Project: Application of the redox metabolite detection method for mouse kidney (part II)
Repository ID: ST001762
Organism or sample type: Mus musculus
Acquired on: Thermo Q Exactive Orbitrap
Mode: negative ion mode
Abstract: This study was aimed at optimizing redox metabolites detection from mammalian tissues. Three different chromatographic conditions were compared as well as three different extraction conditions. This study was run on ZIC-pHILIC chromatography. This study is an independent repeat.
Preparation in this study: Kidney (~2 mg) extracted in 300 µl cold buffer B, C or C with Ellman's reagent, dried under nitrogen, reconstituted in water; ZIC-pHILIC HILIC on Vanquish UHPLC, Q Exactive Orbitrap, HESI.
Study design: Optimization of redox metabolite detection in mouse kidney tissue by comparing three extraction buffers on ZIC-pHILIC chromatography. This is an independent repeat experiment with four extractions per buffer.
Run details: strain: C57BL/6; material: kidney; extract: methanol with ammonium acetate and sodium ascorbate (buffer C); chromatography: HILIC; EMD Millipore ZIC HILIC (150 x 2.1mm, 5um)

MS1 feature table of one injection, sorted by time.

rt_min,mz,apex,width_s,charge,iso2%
4.44,843.565,6.4e4,12,-,-
4.46,232.925,9.8e4,3,-,-
4.46,169.062,6.9e4,39,-,-
4.46,154.948,6.5e4,18,-,-
4.49,96.977,3.4e5,12,-,-
4.49,350.037,1.8e5,19,-,-
4.49,197.043,7.4e4,7,-,-
4.49,259.046,7.4e4,12,-,-
4.49,233.060,6.8e4,6,-,-
4.51,135.045,1.0e5,25,-,-
4.51,191.050,8.6e4,36,-,-
4.51,479.069,7.9e4,6,-,-
4.51,324.051,6.7e4,25,-,-
4.51,168.053,6.5e4,19,-,-
4.53,227.020,1.2e5,15,-,-
4.54,288.044,1.5e5,19,-,-
4.54,151.004,9.2e4,16,-,-
4.54,169.014,8.4e4,13,-,-
4.54,141.092,6.4e4,24,-,-
4.56,215.067,4.2e5,36,1,-
4.56,174.077,1.6e5,31,-,-
4.56,183.103,6.8e4,10,-,-
4.56,77.970,6.5e4,30,-,-
4.56,220.936,6.3e4,6,-,-
4.58,172.958,4.9e5,31,-,-
4.58,243.051,3.0e5,21,-,-
4.58,147.066,2.8e5,28,-,-
4.58,232.925,1.7e5,3,-,-
4.58,334.060,1.3e5,25,-,-
4.58,258.062,1.1e5,20,-,-
4.58,244.130,1.1e5,19,-,-
4.58,125.900,8.4e4,9,-,-
4.58,142.015,7.4e4,43,-,-
4.58,173.958,7.1e4,9,-,-
4.58,208.986,6.4e4,7,-,-
4.61,96.977,3.8e5,12,-,-
4.61,207.045,2.5e5,25,-,-
4.61,227.067,1.1e5,17,-,-
4.61,309.023,6.8e4,4,-,-
4.61,352.071,6.4e4,13,-,-
4.61,206.950,6.4e4,31,-,-
4.63,148.007,2.4e5,22,-,-
4.63,228.932,9.3e4,18,-,-
4.63,180.016,9.2e4,18,-,-
4.63,263.051,8.0e4,18,-,-
4.63,298.914,7.1e4,18,-,-
4.63,249.027,6.1e4,19,-,-
4.66,190.018,8.9e4,21,-,-
4.66,183.007,6.9e4,13,-,-
4.66,295.067,6.3e4,13,-,-
4.68,126.056,1.5e5,28,-,-
4.68,210.026,1.3e5,18,-,-
4.68,321.047,1.2e5,18,-,-
4.68,538.087,1.2e5,12,1,-
4.68,144.067,1.0e5,30,-,-
4.68,127.040,8.4e4,31,-,-
4.68,347.043,8.3e4,15,-,-
4.68,131.024,7.6e4,24,-,-
4.68,846.592,7.6e4,15,-,-
4.68,182.989,6.8e4,25,-,-
4.70,410.150,1.6e5,23,-,-
4.71,181.051,2.2e5,25,-,-
4.71,160.044,1.4e5,22,-,-
4.71,154.015,7.5e4,16,-,-
4.71,125.900,7.1e4,6,-,-
4.71,142.051,6.5e4,16,-,-
4.73,95.980,5.9e5,99,-,-
4.73,414.098,3.9e5,27,1,42
4.73,410.088,1.1e5,12,-,-
4.73,219.051,6.8e4,19,-,-
4.78,178.018,4.9e5,25,-,-
4.78,105.936,3.1e5,173,-,-
4.78,236.023,1.0e5,31,-,-
4.78,415.088,8.5e4,16,-,-
4.78,172.142,7.8e4,22,-,-
4.78,125.900,7.3e4,10,-,-
4.78,127.076,7.2e4,24,-,-
4.78,122.025,6.3e4,45,-,-
4.81,204.034,4.6e5,24,-,-
4.81,96.977,3.5e5,15,-,-
4.81,279.039,3.5e5,19,1,37
4.81,244.029,2.2e5,24,-,-
4.81,448.103,2.2e5,15,-,-
4.81,133.014,1.1e5,28,-,-
4.81,111.024,1.0e5,10,-,-
4.81,255.032,8.7e4,6,-,-
4.81,242.221,8.6e4,9,-,-
4.81,505.124,6.7e4,7,-,-
4.81,224.080,6.6e4,7,-,-
4.81,193.024,6.3e4,27,-,-
4.83,115.004,2.9e5,43,-,-
4.83,90.971,1.2e5,65,-,-
4.83,108.046,1.0e5,7,-,-
4.83,492.093,8.8e4,7,-,-
4.83,233.057,8.8e4,15,-,-
4.83,158.046,7.2e4,16,-,-
4.86,281.018,1.9e5,19,-,-
4.86,113.024,1.6e5,24,-,-
4.86,266.047,1.5e5,19,-,-
4.86,408.142,1.5e5,15,1,-
4.86,131.035,8.2e4,6,-,-
4.86,433.104,7.7e4,16,-,-
4.86,227.072,6.9e4,4,-,-
4.86,91.040,6.8e4,6,-,-
4.86,276.036,6.3e4,4,-,-
4.88,305.037,3.7e5,17,-,-
4.88,309.034,1.5e5,15,1,-
4.88,232.049,1.2e5,28,-,-
4.88,509.114,9.3e4,13,-,-
4.88,169.087,8.6e4,7,-,-
4.88,250.021,8.0e4,4,-,-
4.88,431.587,7.0e4,4,-,-
4.88,203.104,6.6e4,7,-,-
4.90,435.090,3.3e5,24,-,-
4.91,414.086,3.2e5,28,-,-
4.91,250.050,2.3e5,5,-,-
4.91,112.017,1.9e5,16,-,-
4.91,118.041,7.8e4,148,-,-
4.91,223.028,7.6e4,9,-,-
4.91,321.011,7.6e4,20,-,-
4.91,520.062,6.6e4,6,-,-
4.93,253.047,6.3e4,6,-,-
4.93,487.132,4.9e5,15,1,-
4.93,516.091,1.6e5,12,-,-
4.93,110.025,1.6e5,21,-,-
4.93,513.086,1.4e5,7,1,-
4.93,245.982,1.1e5,17,-,-
4.93,293.045,1.1e5,24,-,-
4.93,328.046,1.0e5,16,-,-
4.93,250.060,9.3e4,19,-,-
4.93,155.071,8.4e4,56,-,-
4.93,169.098,8.3e4,7,-,-
4.93,100.004,8.1e4,9,-,-
4.93,100.041,7.3e4,10,-,-
4.93,113.061,7.3e4,12,-,-
4.93,241.145,7.3e4,9,-,-
4.93,417.079,7.1e4,16,-,-
4.93,221.155,7.1e4,4,-,-
4.93,387.018,6.5e4,4,-,-
4.93,365.047,6.5e4,15,-,-
4.93,289.067,6.5e4,13,-,-
4.96,135.945,4.6e5,220,-,-
4.96,250.052,3.2e5,13,-,-
4.96,147.045,1.2e5,19,-,-
4.96,171.066,1.1e5,34,-,-
4.96,125.900,1.1e5,6,-,-
4.96,213.186,9.9e4,10,-,-
4.96,255.032,7.4e4,6,-,-
4.96,280.236,7.1e4,4,-,-
4.96,198.954,6.2e4,6,-,-
4.98,72.993,1.5e5,43,-,-
4.98,98.025,1.5e5,61,-,-
4.98,327.045,1.4e5,22,-,-
4.98,336.073,1.3e5,29,-,-
4.98,156.030,1.1e5,34,-,-
4.98,163.062,1.1e5,13,-,-
4.98,436.093,9.6e4,7,-,-
4.98,425.014,9.3e4,4,-,-
4.98,265.164,7.5e4,4,-,-
4.98,532.065,7.5e4,4,-,-
4.98,163.025,6.8e4,6,-,-
4.98,517.094,6.8e4,4,-,-
4.98,382.550,6.4e4,6,-,-
5.01,262.039,2.9e5,27,-,-
5.01,411.123,9.4e4,10,-,-
5.01,227.072,8.7e4,4,-,-
5.01,496.116,7.7e4,15,-,-
5.01,88.040,6.1e4,7,-,-
5.03,245.078,1.9e5,16,-,-
5.03,107.934,1.4e5,176,-,-
5.03,104.043,1.4e5,25,-,-
5.03,344.036,1.2e5,10,-,-
5.03,324.094,1.1e5,16,-,-
5.03,496.104,1.1e5,18,-,-
5.03,351.051,9.8e4,13,-,-
5.03,223.134,6.7e4,4,-,-
5.05,254.010,3.3e5,29,-,-
5.05,440.051,2.6e5,25,-,-
5.05,253.038,2.5e5,44,1,-
5.05,401.083,1.3e5,10,1,-
5.05,234.024,1.2e5,16,-,-
5.05,259.046,1.0e5,4,-,-
5.05,362.055,7.6e4,4,-,-
5.05,160.950,7.5e4,13,-,-
5.05,194.869,6.9e4,6,-,-
5.05,262.153,6.5e4,4,-,-
5.05,236.105,6.2e4,4,-,-
5.05,423.065,6.2e4,6,-,-
5.08,110.061,5.1e5,32,-,-
5.08,92.051,3.1e5,32,-,-
5.08,379.101,2.0e5,16,-,-
5.08,338.972,1.9e5,9,-,-
5.08,188.039,1.6e5,18,-,-
5.08,136.040,1.5e5,38,-,-
5.08,333.095,1.0e5,6,-,-
5.08,253.031,8.5e4,4,-,-
5.08,225.052,7.7e4,7,-,-
5.08,221.082,6.9e4,3,-,-
5.08,220.147,6.4e4,4,-,-
5.08,263.023,6.3e4,4,-,-
5.08,451.055,6.3e4,6,-,-
5.10,89.028,6.2e5,6,-,-
5.10,450.084,2.3e5,14,-,-
5.10,198.041,2.1e5,28,-,-
5.10,175.025,1.3e5,6,-,-
5.10,116.035,1.2e5,27,-,-
5.10,89.033,8.6e4,6,-,-
5.10,145.123,8.1e4,9,-,-
5.10,185.155,8.0e4,7,-,-
5.10,340.203,6.4e4,4,-,-
5.13,503.080,5.8e5,24,1,-
5.13,216.051,4.6e5,38,-,-
5.13,523.067,2.9e5,18,-,-
5.13,224.000,2.0e5,15,-,-
5.13,344.036,1.5e5,7,-,-
5.13,114.020,1.5e5,31,-,-
5.13,126.020,1.2e5,32,-,-
5.13,254.220,1.1e5,4,-,-
5.13,409.064,1.1e5,4,-,-
5.13,349.060,1.1e5,18,-,-
5.13,200.174,9.0e4,7,-,-
5.13,259.046,7.8e4,4,-,-
5.13,283.069,6.8e4,4,-,-
5.13,405.078,6.4e4,4,-,-
5.15,354.013,2.5e5,25,-,-
5.15,221.012,1.3e5,4,-,-
5.15,248.024,8.6e4,4,-,-
5.15,169.087,7.9e4,6,-,-
5.15,424.005,7.6e4,24,-,-
5.15,424.034,7.3e4,4,-,-
5.15,241.145,7.2e4,9,-,-
5.18,124.040,4.1e5,35,-,-
5.18,282.065,4.0e5,34,-,-
5.18,450.052,3.4e5,29,-,-
5.18,103.999,3.2e5,141,-,-
5.18,219.045,2.7e5,31,-,-
5.18,509.072,1.6e5,16,-,-
5.18,272.021,1.4e5,25,-,-
5.18,449.056,1.1e5,9,-,-
5.18,251.104,1.0e5,15,-,-
5.18,343.569,9.6e4,6,-,-
5.18,361.076,8.2e4,6,-,-
5.18,225.186,7.9e4,4,-,-
5.18,566.082,7.7e4,16,-,-
5.18,270.135,7.3e4,4,-,-
5.18,223.134,6.8e4,4,-,-
5.18,255.032,6.7e4,7,-,-
5.18,314.038,6.3e4,7,-,-
5.18,456.001,6.2e4,4,-,-
5.20,263.041,1.9e5,24,-,-
5.20,137.941,1.7e5,30,-,-
5.20,441.082,1.2e5,18,-,-
5.20,412.032,1.1e5,21,-,-
5.20,250.022,1.0e5,6,-,-
5.20,464.049,8.6e4,4,-,-
5.20,250.064,8.3e4,6,-,-
5.20,276.036,7.5e4,7,-,-
5.20,250.018,7.3e4,6,-,-
5.20,100.004,7.1e4,7,-,-
5.20,245.114,6.8e4,4,-,-
5.20,262.153,6.6e4,7,-,-
5.20,237.062,6.3e4,3,-,-
5.23,245.030,2.8e5,34,-,-
5.23,337.016,1.3e5,21,-,-
5.23,794.559,1.2e5,9,-,-
5.23,372.971,8.9e4,7,-,-
5.23,524.071,7.9e4,4,-,-
5.23,253.131,7.4e4,4,-,-
5.23,238.128,6.8e4,9,-,-
5.23,352.990,6.5e4,7,-,-
5.23,236.998,6.5e4,4,-,-
5.25,360.072,5.1e5,34,-,-
5.25,305.959,2.2e5,16,-,-
5.25,221.013,1.2e5,4,-,-
5.25,430.042,9.0e4,10,-,-
5.27,166.054,5.9e5,272,-,-
5.27,168.030,3.4e5,32,-,-
5.27,347.061,2.2e5,16,-,-
5.27,89.047,1.9e5,24,-,-
5.27,289.050,1.7e5,27,-,-
5.27,89.015,1.7e5,16,-,-
5.27,203.104,1.6e5,35,-,-
5.27,219.014,1.4e5,18,-,-
5.27,235.082,1.3e5,7,-,-
5.27,234.024,1.1e5,6,-,-
5.27,425.059,8.9e4,7,-,-
5.27,163.062,8.5e4,6,-,-
5.27,340.970,7.5e4,7,-,-
5.27,200.174,7.2e4,6,-,-
5.27,267.066,6.8e4,6,-,-
5.27,307.954,6.7e4,31,-,-
5.27,270.252,6.4e4,4,-,-
5.30,146.046,5.9e5,47,-,-
5.30,96.978,4.3e5,29,-,-
5.30,136.028,3.6e5,24,-,-
5.30,114.936,2.1e5,41,-,-
5.30,172.987,1.9e5,24,-,-
5.30,88.004,1.6e5,47,-,-
5.30,112.986,1.5e5,25,-,-
5.30,138.020,1.5e5,16,-,-
5.30,309.026,1.1e5,9,-,-
5.30,116.934,9.5e4,9,-,-
5.30,353.017,8.8e4,7,-,-
5.30,331.008,8.5e4,15,-,-
5.30,246.051,8.1e4,4,-,-
5.30,223.134,8.0e4,6,-,-
5.30,227.071,7.5e4,6,-,-
5.30,154.999,7.4e4,6,-,-
5.30,349.041,6.4e4,4,-,-
5.30,451.072,6.4e4,7,-,-
5.32,197.006,3.6e5,28,-,-
5.32,315.034,3.0e5,17,-,-
5.32,406.062,1.3e5,14,-,-
5.32,254.046,1.2e5,31,-,-
5.32,223.028,9.4e4,4,-,-
5.32,302.069,9.1e4,6,-,-
5.32,276.018,7.3e4,4,-,-
5.32,314.198,7.0e4,4,-,-
5.32,340.204,6.8e4,4,-,-
5.35,162.023,2.8e5,31,-,-
5.35,220.009,1.9e5,12,-,-
5.35,244.063,1.4e5,4,-,-
5.35,288.986,1.2e5,23,-,-
5.35,405.066,7.5e4,4,-,-
5.35,220.029,6.2e4,6,-,-
5.37,335.017,1.9e5,21,-,-
5.37,244.051,2.2e5,10,-,-
5.37,89.031,1.7e5,9,-,-
5.37,399.237,1.2e5,15,1,-
5.37,89.033,1.2e5,19,-,-
5.37,115.021,1.1e5,10,-,-
5.37,303.053,1.1e5,8,-,-
5.37,89.033,9.6e4,9,-,-
5.37,223.964,9.5e4,7,-,-
5.37,156.030,8.2e4,18,-,-
5.37,242.221,8.0e4,6,-,-
5.37,169.098,7.4e4,9,-,-
5.37,294.135,7.1e4,4,-,-
5.37,340.970,6.5e4,7,-,-
5.37,346.028,6.2e4,16,-,-
5.40,83.014,1.9e5,58,-,-
5.40,188.039,1.2e5,6,-,-
5.40,221.012,1.1e5,4,-,-
5.40,182.010,1.1e5,21,-,-
5.40,155.108,8.9e4,7,-,-
5.40,346.047,6.8e4,7,-,-
5.40,241.144,6.5e4,7,-,-
5.40,238.128,6.3e4,4,-,-
5.40,328.046,6.3e4,4,-,-
5.40,223.028,6.2e4,4,-,-
5.42,245.047,5.7e5,18,-,-
5.42,103.015,5.5e5,19,-,-
5.42,347.043,1.5e5,12,1,-
5.42,154.087,1.4e5,36,-,-
5.42,235.082,1.0e5,10,-,-
5.42,200.174,9.4e4,6,-,-
5.42,287.041,7.6e4,4,-,-
5.42,250.008,6.6e4,7,-,-
5.42,311.953,6.3e4,4,-,-
5.45,114.020,1.4e5,43,-,-
5.45,145.051,1.1e5,28,-,-
5.45,96.970,1.1e5,18,-,-
5.45,189.034,9.6e4,6,-,-
5.45,244.986,7.0e4,4,-,-
5.45,289.412,6.4e4,4,-,-
5.47,313.035,5.3e5,37,1,-
5.47,294.993,4.6e5,40,-,-
5.47,155.002,3.7e5,12,-,-
5.47,89.029,2.3e5,12,-,-
5.47,251.004,1.8e5,22,-,-
5.47,346.058,1.1e5,11,-,-
5.47,182.989,8.8e4,7,-,-
5.47,236.998,8.5e4,9,-,-
5.47,254.046,8.1e4,4,-,-
5.47,375.023,7.3e4,15,-,-
5.49,239.060,8.3e4,18,-,-
5.50,424.056,4.3e5,28,1,-
5.50,161.009,2.6e5,38,-,-
5.50,200.020,2.5e5,59,-,-
5.50,289.037,2.0e5,27,1,-
5.50,195.076,1.8e5,19,-,-
5.50,133.087,1.0e5,13,-,-
5.50,255.032,8.3e4,3,-,-
5.50,444.061,7.0e4,4,-,-
5.50,283.103,6.7e4,9,-,-
5.50,403.049,6.5e4,6,-,-
5.52,194.046,3.8e5,34,-,-
5.52,113.024,2.1e5,25,-,-
5.52,138.020,1.4e5,75,-,-
5.52,115.021,1.3e5,12,-,-
5.52,239.140,1.2e5,19,-,-
5.52,372.971,1.1e5,4,-,-
5.52,204.913,9.6e4,7,-,-
5.52,208.986,8.9e4,18,-,-
5.52,290.093,8.6e4,7,-,-
5.52,319.028,7.2e4,9,-,-
5.52,449.056,6.3e4,4,-,-
5.52,259.045,6.2e4,7,-,-
5.52,245.114,6.1e4,4,-,-
5.55,89.022,5.6e5,9,-,-
